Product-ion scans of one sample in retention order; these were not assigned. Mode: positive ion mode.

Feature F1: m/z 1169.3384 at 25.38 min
BEGIN PEAKS
1150.7678; 100
1133.6740; 67
853.3513; 56
917.0405; 53
1026.5743; 45
1152.1738; 40
1124.9932; 38
1135.1166; 33
1137.9286; 32
1089.7908; 31
927.1110; 29
529.9239; 27
946.6152; 25
1012.2021; 23
729.6500; 23
1008.9418; 21
1122.9108; 19
951.0490; 18
1037.5243; 16
821.9030; 16
1109.1847; 15
347.2138; 12
806.9308; 11
385.4387; 7
1079.5269; 7
1081.9689; 7
END PEAKS

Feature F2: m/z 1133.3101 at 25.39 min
BEGIN PEAKS
149.0445; 100
221.0840; 90
281.0508; 71
357.0667; 66
225.0424; 61
283.0481; 56
343.0147; 54
341.0167; 53
355.0688; 51
282.0506; 50
223.0799; 46
356.0693; 46
299.0603; 44
342.0172; 43
361.0264; 43
222.0841; 36
227.0388; 35
285.0091; 34
300.0612; 33
301.0587; 32
359.0296; 32
360.0292; 31
358.0669; 31
287.0057; 28
147.0653; 27
151.0415; 26
226.0423; 26
344.0145; 26
END PEAKS

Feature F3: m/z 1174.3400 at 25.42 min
BEGIN PEAKS
921.6349; 100
1139.1740; 89
1156.1384; 57
718.5569; 54
826.5042; 38
1085.8207; 33
415.2179; 31
1113.7955; 29
355.1922; 25
1131.5632; 25
984.2177; 24
1129.9907; 24
1087.9045; 24
668.4463; 23
1057.7704; 23
1145.8549; 22
1152.2946; 21
502.6503; 20
1112.0693; 18
1138.3148; 17
885.0620; 16
341.1052; 15
1127.5648; 14
1156.9869; 12
1140.5620; 8
END PEAKS

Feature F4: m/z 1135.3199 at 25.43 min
BEGIN PEAKS
431.0353; 100
432.0827; 89
357.0076; 78
358.0288; 76
433.0729; 63
359.0191; 49
356.0394; 48
430.0620; 45
343.0393; 43
355.0584; 36
429.0494; 33
507.1792; 31
1118.1302; 29
434.0694; 29
283.0801; 26
506.0873; 24
344.0679; 23
359.9694; 23
280.9896; 22
345.0078; 22
281.9912; 21
283.9727; 18
505.1182; 17
508.0947; 16
342.0433; 16
341.0579; 15
284.9907; 15
268.9432; 15
END PEAKS

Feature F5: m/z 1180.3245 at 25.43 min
BEGIN PEAKS
1163.3804; 100
1144.9464; 33
1123.0983; 26
1060.0359; 25
1121.7366; 24
1049.0400; 22
1120.9014; 21
1164.0830; 20
1119.5844; 18
895.0250; 17
1051.0544; 17
1027.0339; 14
377.1011; 13
926.6319; 12
894.1678; 12
309.2443; 12
1092.9358; 11
1005.0333; 10
843.9409; 10
836.8742; 10
687.3179; 10
526.1913; 10
1108.0499; 10
1106.9363; 10
960.5795; 10
660.9633; 10
839.5141; 10
999.0122; 10
END PEAKS

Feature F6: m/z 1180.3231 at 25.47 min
BEGIN PEAKS
1162.5898; 100
1161.9272; 55
1120.3616; 24
1136.8083; 20
1075.9941; 20
1121.0734; 19
1149.1979; 14
1106.0431; 14
1009.7796; 13
1169.2087; 11
1122.0884; 11
1093.4524; 11
1011.4694; 11
1143.6006; 10
1117.8678; 10
1172.0259; 8
795.9102; 8
1163.3579; 8
1134.1587; 7
851.8646; 7
1117.0559; 7
938.7987; 7
1135.3420; 7
881.6378; 6
1026.1824; 6
1014.9976; 6
1006.0731; 6
611.4412; 6
END PEAKS

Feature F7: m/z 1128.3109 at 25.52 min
BEGIN PEAKS
355.0693; 100
221.0840; 92
281.0507; 90
341.0168; 87
149.0446; 72
225.0425; 58
359.0283; 58
299.0613; 51
285.0092; 42
400.9835; 30
415.0363; 30
239.0949; 28
266.9986; 28
207.0317; 28
429.0864; 22
147.0653; 21
344.9750; 17
326.9644; 16
209.0116; 9
167.0553; 9
324.9862; 8
475.0039; 7
265.0193; 6
460.9566; 5
418.9853; 5
627.6010; 4
END PEAKS

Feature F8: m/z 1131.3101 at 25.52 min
BEGIN PEAKS
355.0081; 100
430.0156; 81
431.0942; 70
356.0149; 68
429.0823; 65
357.1208; 45
281.0800; 34
342.0467; 33
340.9621; 32
432.0754; 31
504.1980; 30
358.1044; 20
342.9940; 19
503.1171; 19
282.1086; 18
266.9596; 17
283.1049; 12
325.0098; 12
505.1835; 11
326.0309; 10
1114.1085; 10
299.0412; 9
506.1744; 9
301.0684; 7
654.1261; 6
269.0478; 6
416.1063; 6
414.9808; 6
END PEAKS

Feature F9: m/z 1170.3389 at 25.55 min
BEGIN PEAKS
1153.8403; 100
1111.8877; 71
1110.9478; 46
414.8420; 43
1152.6884; 39
933.0954; 38
741.2441; 35
839.0366; 31
983.7830; 28
1108.1229; 25
590.4608; 25
1128.9164; 24
982.9709; 24
1081.8872; 24
330.3403; 23
997.8984; 22
1135.8123; 22
1137.9038; 22
321.3640; 19
1096.9529; 18
743.4504; 18
1038.0408; 18
842.5266; 17
357.4238; 17
894.8539; 16
919.6337; 15
1034.9332; 13
985.8297; 13
END PEAKS

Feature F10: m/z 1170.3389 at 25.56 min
BEGIN PEAKS
1152.7943; 100
1151.9424; 54
1109.9368; 51
1085.7128; 29
1082.9058; 26
1082.0070; 24
1108.6688; 23
1136.4379; 17
937.9160; 17
923.8146; 16
1128.4679; 14
1022.1059; 13
557.2789; 13
997.6860; 11
1139.9229; 11
1080.1445; 11
437.1823; 10
403.2660; 10
1084.0229; 10
883.8506; 10
925.0071; 10
595.0807; 9
752.8536; 9
934.6639; 9
948.0416; 9
1047.9232; 9
1096.1036; 8
984.6874; 8
END PEAKS

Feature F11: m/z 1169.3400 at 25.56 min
BEGIN PEAKS
1151.0411; 100
1151.9126; 64
1152.9056; 33
1081.3872; 18
1082.0199; 17
617.3997; 16
970.1340; 15
798.7014; 15
731.6781; 15
999.5125; 15
1084.5865; 14
950.4036; 14
1110.9886; 14
1083.9851; 14
923.7509; 13
705.5123; 12
1109.1782; 12
1078.8557; 11
992.9343; 10
1096.9663; 10
1069.6603; 10
1048.8737; 8
1066.7289; 8
337.2618; 8
1130.8278; 8
1106.9749; 8
755.5200; 8
1106.1295; 8
END PEAKS

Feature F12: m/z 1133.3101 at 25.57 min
BEGIN PEAKS
149.0447; 100
221.0838; 99
281.0511; 78
225.0420; 77
357.0663; 59
285.0102; 50
300.0613; 41
343.0129; 39
361.0242; 36
282.0504; 36
283.0472; 35
355.0665; 34
1044.8062; 32
344.0116; 31
222.0872; 31
358.0671; 31
266.9989; 30
356.0673; 29
360.0287; 29
417.0306; 29
299.0594; 26
359.0383; 25
223.0817; 24
239.0958; 23
151.0411; 23
341.0205; 23
342.0129; 22
147.0656; 22
END PEAKS

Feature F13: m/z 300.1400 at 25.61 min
BEGIN PEAKS
283.1934; 100
282.2896; 36
265.1255; 16
176.1448; 12
272.0772; 11
137.1585; 10
254.2567; 9
212.0776; 8
281.3067; 7
138.0909; 6
177.0054; 6
266.1618; 6
264.2885; 6
215.2094; 6
242.0535; 5
259.2751; 4
END PEAKS

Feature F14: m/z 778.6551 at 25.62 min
BEGIN PEAKS
237.0425; 100
221.0481; 65
239.0580; 62
253.0378; 34
209.0118; 25
255.0517; 16
225.0081; 16
271.0459; 14
323.2318; 10
171.1195; 10
412.7726; 10
555.8878; 10
218.8800; 10
355.9473; 10
303.3622; 10
317.7886; 10
134.9238; 9
504.7900; 9
181.0821; 9
END PEAKS

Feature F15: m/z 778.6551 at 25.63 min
BEGIN PEAKS
743.5829; 100
761.5383; 24
742.9511; 16
760.6689; 13
731.4851; 7
END PEAKS

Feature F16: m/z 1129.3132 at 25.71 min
BEGIN PEAKS
1111.8623; 100
355.1048; 82
428.9802; 73
430.0532; 58
1112.9163; 47
356.0571; 45
431.0743; 43
357.0916; 39
340.9800; 34
281.0179; 26
503.0909; 24
1069.9403; 23
342.0828; 19
267.0541; 16
504.1400; 14
282.0078; 14
505.1819; 13
343.1268; 12
265.0579; 11
1087.2942; 9
325.0635; 9
1070.8352; 8
1042.6028; 8
1055.9540; 8
359.0487; 8
1045.8303; 7
1072.1198; 7
1094.2494; 6
END PEAKS

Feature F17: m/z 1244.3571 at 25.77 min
BEGIN PEAKS
1225.9731; 100
926.0135; 42
943.6479; 37
1210.7778; 33
995.9230; 26
1207.9583; 24
1099.1071; 21
1205.7111; 20
969.9419; 19
1226.8944; 17
1156.2402; 15
1169.9854; 13
1206.6798; 11
1212.1730; 11
1220.7595; 5
END PEAKS

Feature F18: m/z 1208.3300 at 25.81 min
BEGIN PEAKS
431.0887; 100
430.0812; 60
432.0923; 55
357.1439; 53
506.1422; 53
505.0759; 46
283.1548; 41
433.0962; 40
355.0742; 40
281.0900; 37
429.0676; 35
343.0222; 35
356.1089; 30
282.0235; 29
342.0315; 26
507.0955; 25
358.0733; 22
341.0884; 21
504.1741; 19
344.0904; 19
327.0796; 16
1191.2238; 16
359.0615; 15
284.1009; 14
503.1959; 14
360.1135; 13
329.1654; 13
1190.5126; 10
END PEAKS

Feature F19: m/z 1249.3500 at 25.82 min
BEGIN PEAKS
1231.7861; 100
1230.8494; 64
1219.8829; 35
1161.3219; 30
950.5892; 25
1215.7689; 23
1211.7231; 23
1190.8749; 23
1190.1182; 22
907.7775; 20
1058.5494; 18
1203.3984; 15
445.2180; 14
1213.2963; 13
1134.1354; 13
1162.0780; 12
1189.1749; 12
1209.8145; 11
943.5612; 11
997.9005; 10
1187.0004; 10
1139.1442; 10
1113.3215; 9
1232.7352; 9
523.5139; 9
306.0978; 9
783.5110; 9
710.3638; 8
END PEAKS

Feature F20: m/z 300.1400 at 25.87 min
BEGIN PEAKS
283.1848; 100
282.2809; 93
245.2483; 28
240.2233; 25
290.7138; 24
291.7245; 23
164.0802; 18
204.9306; 16
241.0568; 13
200.0803; 11
129.1100; 8
154.0897; 5
242.0871; 5
258.1874; 4
END PEAKS

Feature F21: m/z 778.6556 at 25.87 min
BEGIN PEAKS
237.0427; 100
221.0476; 74
239.0583; 57
253.0370; 41
209.0114; 21
225.0064; 16
255.0531; 15
271.0515; 14
622.3793; 10
181.2022; 9
172.1418; 9
557.3902; 9
514.9918; 8
END PEAKS

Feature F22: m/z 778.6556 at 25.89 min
BEGIN PEAKS
743.5580; 100
761.5880; 22
760.6551; 11
731.5181; 6
END PEAKS

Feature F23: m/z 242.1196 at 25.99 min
BEGIN PEAKS
224.2286; 100
182.0419; 79
225.0746; 23
200.1445; 22
184.1221; 14
168.9999; 14
166.0831; 13
196.0928; 12
183.1218; 12
98.0405; 9
141.9812; 8
138.1387; 6
178.1462; 6
198.1120; 5
197.0823; 5
END PEAKS

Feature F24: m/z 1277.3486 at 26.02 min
BEGIN PEAKS
281.0502; 100
221.0838; 86
149.0446; 72
355.0689; 69
341.0168; 63
225.0424; 61
299.0613; 60
285.0088; 41
359.0277; 40
266.9985; 30
400.9841; 26
239.0945; 25
282.0508; 25
147.0654; 24
415.0368; 23
356.0691; 23
207.0318; 23
300.0608; 22
344.9743; 17
360.0284; 17
222.0851; 16
342.0185; 15
326.9662; 14
226.0420; 11
416.0353; 11
401.9835; 10
429.0861; 10
209.0098; 9
END PEAKS

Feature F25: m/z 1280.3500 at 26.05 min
BEGIN PEAKS
355.0734; 100
431.0792; 94
356.0849; 90
429.1497; 71
357.0933; 67
430.0728; 67
503.0556; 50
341.0798; 47
505.1039; 44
281.2508; 41
343.1996; 39
282.1533; 34
432.1349; 32
504.1688; 32
358.0536; 30
506.1917; 29
417.1537; 25
283.0271; 22
327.0282; 19
359.1538; 16
268.0366; 13
284.7276; 12
342.0961; 11
369.1599; 11
326.1619; 11
269.0795; 11
433.2446; 11
265.1351; 10
END PEAKS

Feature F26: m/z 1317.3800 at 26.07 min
BEGIN PEAKS
1259.8943; 100
1273.4441; 70
1185.0614; 66
1232.9738; 56
908.9361; 43
1181.9254; 37
1215.9415; 36
1299.1290; 32
925.5231; 32
1243.9674; 28
1068.0492; 21
1188.3785; 15
1256.0469; 12
END PEAKS

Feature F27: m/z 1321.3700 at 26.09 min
BEGIN PEAKS
1206.2826; 100
1263.6184; 97
1305.8170; 59
842.9857; 44
1302.9272; 39
1285.1925; 35
945.7057; 33
1262.3876; 33
1281.6583; 31
461.3687; 30
1246.1577; 28
1304.5331; 28
1236.6302; 27
986.1541; 25
1289.7083; 24
1021.0673; 19
1303.8057; 18
1051.9636; 10
END PEAKS

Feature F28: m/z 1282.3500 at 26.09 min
BEGIN PEAKS
1043.4916; 100
321.7184; 94
167.9213; 93
357.0642; 88
1087.9080; 87
992.9882; 84
140.0719; 83
1257.4561; 80
228.9131; 78
1188.2247; 78
390.8252; 77
165.8810; 77
657.7369; 76
453.8299; 76
449.3505; 76
709.8368; 74
194.2398; 72
END PEAKS

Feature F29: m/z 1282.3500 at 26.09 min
BEGIN PEAKS
356.9485; 100
431.0721; 72
355.0104; 71
356.0414; 58
341.9065; 53
358.0800; 45
505.1080; 41
430.1026; 41
428.9207; 40
327.0057; 39
359.0135; 37
281.0582; 34
432.0674; 32
433.0654; 29
1264.9740; 28
282.9571; 28
504.2199; 25
505.9675; 24
283.8307; 24
343.0915; 23
282.0569; 23
506.9904; 21
502.8798; 20
1249.2219; 18
1263.9447; 16
360.8500; 16
341.0002; 16
344.1286; 15
END PEAKS

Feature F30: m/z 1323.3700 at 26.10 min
BEGIN PEAKS
1304.8301; 100
1306.0424; 78
1263.3232; 75
1287.5042; 56
1163.1193; 40
1279.1254; 35
1260.8405; 33
988.7764; 32
355.0814; 31
1312.7345; 30
768.1176; 28
1252.8339; 27
973.1081; 27
827.8785; 24
1167.1405; 23
1296.8903; 20
416.1051; 19
961.0226; 18
975.8769; 18
1133.0408; 18
1293.0753; 18
809.8911; 17
1248.9714; 16
1238.1589; 15
910.7402; 15
1282.0237; 15
994.1155; 14
1047.7601; 13
END PEAKS

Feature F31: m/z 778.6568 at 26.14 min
BEGIN PEAKS
237.0424; 100
221.0477; 83
239.0581; 62
253.0371; 47
209.0109; 22
255.0536; 17
227.0226; 16
225.0049; 15
271.0504; 14
193.0180; 11
675.2027; 9
641.3718; 9
183.8228; 8
123.0792; 8
304.9417; 8
100.9688; 8
476.5481; 8
557.8716; 8
106.9354; 7
285.8298; 7
241.7777; 7
END PEAKS

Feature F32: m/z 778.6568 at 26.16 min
BEGIN PEAKS
743.5866; 100
761.6232; 20
760.7352; 11
731.5284; 5
END PEAKS

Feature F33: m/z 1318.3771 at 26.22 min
BEGIN PEAKS
1301.1591; 100
1258.7933; 48
1260.1401; 39
1232.1040; 25
1217.2043; 24
1231.1836; 20
1302.4344; 19
1289.6918; 18
713.6056; 16
837.6009; 15
1205.1232; 15
999.1738; 15
1104.9541; 14
1144.3923; 13
1171.1243; 13
1285.0465; 11
1245.3613; 11
1210.1862; 11
402.4269; 10
1219.6176; 10
481.2053; 10
875.6849; 10
1031.8265; 10
609.3069; 10
1028.4845; 9
1143.2074; 9
1133.9923; 8
1190.0278; 8
END PEAKS

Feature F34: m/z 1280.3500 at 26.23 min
BEGIN PEAKS
431.0734; 100
355.0031; 100
355.9456; 73
357.0538; 70
283.0144; 69
430.0630; 68
429.0509; 61
505.0494; 49
281.0545; 48
1261.9463; 41
503.1382; 27
1028.7372; 26
504.0553; 25
340.9767; 25
282.0429; 23
1263.1331; 23
343.0522; 22
432.0799; 22
1219.9965; 19
432.9825; 18
1227.0886; 15
266.9693; 14
341.9845; 14
358.0255; 14
1160.0752; 14
1027.8955; 14
360.9351; 13
1094.4025; 11
END PEAKS

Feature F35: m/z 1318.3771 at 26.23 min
BEGIN PEAKS
1301.0076; 100
1299.8782; 84
1230.0565; 68
1309.6310; 60
877.9524; 26
1224.9105; 23
1283.1210; 22
1160.4021; 21
1282.1387; 18
1260.0154; 18
1199.0214; 17
927.1829; 15
893.9522; 15
956.6174; 14
998.0357; 13
726.6585; 12
925.8826; 12
1118.3389; 11
533.2984; 11
1008.8577; 11
1259.0205; 11
943.5640; 10
626.5145; 10
1233.7574; 10
1256.1787; 10
1012.0760; 9
1261.2468; 9
1146.2589; 8
END PEAKS

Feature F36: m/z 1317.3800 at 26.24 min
BEGIN PEAKS
1298.9620; 100
1300.0948; 54
1232.1251; 16
1281.2699; 11
1287.8409; 8
1256.4395; 7
1257.2057; 7
863.8244; 6
1233.0211; 6
1227.1265; 6
1230.2830; 6
1259.9977; 5
1273.3489; 5
1156.9949; 4
1282.0923; 4
1184.7279; 4
1201.0739; 4
END PEAKS

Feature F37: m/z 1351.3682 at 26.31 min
BEGIN PEAKS
281.0506; 100
221.0838; 94
355.0685; 73
341.0165; 69
225.0424; 69
149.0444; 68
359.0277; 53
299.0610; 48
285.0094; 40
207.0317; 34
266.9983; 30
239.0950; 27
415.0345; 24
342.0164; 23
147.0654; 22
400.9819; 19
356.0683; 19
282.0508; 15
222.0846; 15
326.9653; 14
344.9776; 13
209.0112; 13
360.0291; 12
300.0620; 12
416.0392; 11
286.0098; 11
475.0048; 11
226.0421; 11
END PEAKS

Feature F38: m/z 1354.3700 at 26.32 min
BEGIN PEAKS
149.0444; 100
221.0838; 100
281.0502; 91
225.0422; 82
299.0605; 51
355.0694; 48
341.0167; 44
285.0086; 41
282.0506; 40
222.0842; 32
359.0282; 31
207.0319; 30
356.0707; 30
239.0941; 29
283.0475; 29
342.0170; 28
223.0802; 28
343.0139; 27
357.0662; 27
147.0652; 26
266.9987; 26
300.0602; 26
226.0429; 22
360.0296; 22
301.0580; 20
361.0243; 19
417.0310; 15
151.0404; 15
END PEAKS

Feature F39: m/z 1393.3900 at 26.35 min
BEGIN PEAKS
1376.0879; 100
1026.8546; 94
492.1819; 61
1130.9684; 55
1374.5237; 51
1330.1455; 45
1334.2175; 22
803.5044; 17
433.2210; 12
END PEAKS

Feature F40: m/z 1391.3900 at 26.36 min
BEGIN PEAKS
1373.4580; 100
1374.1436; 71
1345.1442; 59
531.2527; 32
1255.8684; 32
1091.7787; 31
1326.7963; 27
1367.6394; 26
1027.1479; 23
1360.1328; 23
1304.3002; 22
1332.2743; 15
1328.1940; 15
1332.9391; 14
1076.8273; 11
1334.0862; 9
1319.9293; 8
1219.7241; 7
881.8484; 7
1242.3385; 5
1012.6394; 4
END PEAKS

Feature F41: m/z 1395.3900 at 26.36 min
BEGIN PEAKS
1377.5608; 100
1360.0211; 84
1378.2922; 64
1334.8903; 49
1189.8462; 44
1342.1794; 38
1310.9634; 37
1305.7452; 32
444.6850; 29
1376.6304; 28
1352.7223; 25
1205.0498; 20
1321.1644; 16
898.9658; 14
1369.1238; 13
1347.2343; 12
1335.7913; 11
1049.6036; 11
843.3903; 11
1249.0907; 9
1116.5509; 9
1142.2881; 9
1315.3949; 9
1143.6959; 8
1288.1986; 7
1208.1860; 6
1265.0732; 4
END PEAKS

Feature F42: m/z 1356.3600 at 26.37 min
BEGIN PEAKS
281.0491; 100
221.0839; 91
149.0443; 81
357.0697; 78
343.0150; 65
341.0219; 62
149.1720; 58
1221.7786; 58
644.7133; 57
147.9779; 56
1141.7667; 56
1266.0148; 56
1204.8081; 51
113.8902; 50
1097.5514; 50
115.0335; 49
225.1122; 49
337.1010; 48
103.1106; 48
594.0765; 48
242.9290; 45
END PEAKS

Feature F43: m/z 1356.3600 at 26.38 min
BEGIN PEAKS
430.9825; 100
432.1429; 76
356.9664; 73
429.1356; 68
356.0402; 67
430.0347; 59
355.0447; 56
357.9729; 42
504.0912; 42
341.0135; 37
505.1265; 30
358.9886; 29
342.9987; 29
506.0956; 27
283.1988; 26
434.1450; 25
341.9142; 20
507.0080; 20
1323.3516; 19
1284.8149; 19
280.9660; 18
503.1477; 17
433.0754; 17
326.8798; 15
1339.2157; 15
281.9878; 15
1297.0923; 14
414.9586; 13
END PEAKS

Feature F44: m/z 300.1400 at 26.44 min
BEGIN PEAKS
283.1530; 100
282.1494; 50
240.0893; 22
170.1836; 19
114.0179; 18
198.2293; 14
253.1711; 13
173.2151; 13
223.1454; 10
264.1469; 10
254.1489; 9
152.1783; 9
156.1329; 9
239.1138; 8
127.8702; 7
214.0248; 6
234.2752; 6
268.1102; 5
210.1880; 5
171.1311; 5
139.1009; 4
127.0140; 4
END PEAKS

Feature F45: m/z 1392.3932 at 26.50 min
BEGIN PEAKS
1376.0295; 100
1374.9244; 92
1318.9845; 48
1333.2195; 42
559.6270; 41
1278.0120; 33
961.5249; 32
1338.5597; 30
1345.1381; 28
1290.8179; 25
1239.0597; 24
1349.0967; 20
1304.7341; 18
1062.0612; 18
1140.9578; 16
1217.8906; 16
1314.9747; 15
1350.1462; 15
896.7954; 14
1340.0247; 14
356.9695; 13
1045.7854; 12
1049.9869; 12
1334.9767; 12
522.2731; 12
1357.8304; 11
1053.2184; 11
1263.7091; 11
END PEAKS

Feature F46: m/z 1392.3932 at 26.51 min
BEGIN PEAKS
1374.9331; 100
1374.0482; 66
1332.2837; 31
1302.8217; 31
1356.0844; 28
1287.1842; 28
711.5685; 22
1262.2744; 20
1297.1388; 20
1274.1771; 20
961.8473; 19
1346.5887; 18
1284.2532; 15
1330.6941; 14
1329.4176; 13
1307.2067; 11
1142.0254; 10
1108.1676; 10
1206.2186; 10
1047.8092; 9
1029.3157; 9
1273.0205; 8
689.2610; 8
1276.5981; 8
1056.4412; 8
395.6530; 8
1058.0613; 8
1286.0197; 7
END PEAKS

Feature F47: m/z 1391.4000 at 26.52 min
BEGIN PEAKS
1373.1321; 100
1374.0762; 61
1326.0165; 57
1331.2404; 36
1356.2430; 29
1370.8754; 26
1303.1682; 23
964.7516; 22
1328.4567; 17
1190.1157; 16
1258.8724; 15
1295.9990; 15
1237.8969; 15
725.6299; 14
1270.2576; 13
1330.5140; 12
1028.7721; 12
1062.9419; 10
1323.6935; 10
1014.0068; 9
1094.4548; 9
1305.8844; 9
281.0860; 9
1274.0592; 9
1338.0428; 9
679.3566; 8
1141.0814; 8
1224.9310; 8
END PEAKS

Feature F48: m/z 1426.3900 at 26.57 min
BEGIN PEAKS
429.0084; 100
354.9796; 80
503.0175; 46
340.9487; 46
430.0116; 45
430.9949; 34
356.0174; 29
504.0388; 22
324.9138; 18
505.0178; 18
357.0019; 15
341.9278; 14
326.9441; 11
414.9925; 10
343.0177; 9
326.0199; 7
358.9103; 6
369.0778; 6
1392.3982; 5
416.0308; 5
END PEAKS

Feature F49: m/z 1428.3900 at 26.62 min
BEGIN PEAKS
429.0645; 100
355.0511; 62
431.1450; 54
430.1263; 46
357.0507; 45
356.0477; 44
505.1619; 43
341.0504; 34
343.1418; 32
504.1937; 30
503.0460; 26
432.1562; 24
342.0393; 20
325.0162; 19
327.1154; 16
358.0253; 13
417.1141; 12
506.1931; 11
328.1282; 10
326.0858; 9
1394.9062; 9
329.1344; 9
369.1324; 9
507.2004; 8
359.1107; 8
1409.5630; 6
344.1917; 5
433.1651; 5
END PEAKS

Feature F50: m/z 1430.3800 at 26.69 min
BEGIN PEAKS
357.0804; 100
431.9299; 87
428.9930; 81
354.9557; 78
430.9467; 69
342.9577; 62
430.0745; 61
356.0336; 55
505.1101; 53
326.0317; 42
503.0408; 41
340.9689; 38
504.0204; 33
1021.6185; 28
433.0965; 26
324.9640; 26
506.0844; 25
341.9939; 21
357.9379; 21
344.8875; 21
358.9472; 19
328.7830; 17
1375.7620; 16
507.0268; 16
343.9769; 15
327.9687; 15
1386.0541; 15
1395.0498; 14
END PEAKS

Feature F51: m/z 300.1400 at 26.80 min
BEGIN PEAKS
283.1801; 100
282.1358; 99
281.2533; 31
111.1002; 28
245.2402; 28
209.2548; 26
254.8490; 22
198.9489; 14
191.1415; 13
244.0621; 12
271.2821; 12
241.0803; 12
122.9892; 10
124.9590; 10
240.2527; 9
254.2011; 7
END PEAKS

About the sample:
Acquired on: LTQ Velos ETD
Study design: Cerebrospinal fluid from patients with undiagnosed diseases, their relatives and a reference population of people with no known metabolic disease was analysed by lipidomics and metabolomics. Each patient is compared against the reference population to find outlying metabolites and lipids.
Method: LC-MS/MS lipidomics, positive mode
Run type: blank
Title: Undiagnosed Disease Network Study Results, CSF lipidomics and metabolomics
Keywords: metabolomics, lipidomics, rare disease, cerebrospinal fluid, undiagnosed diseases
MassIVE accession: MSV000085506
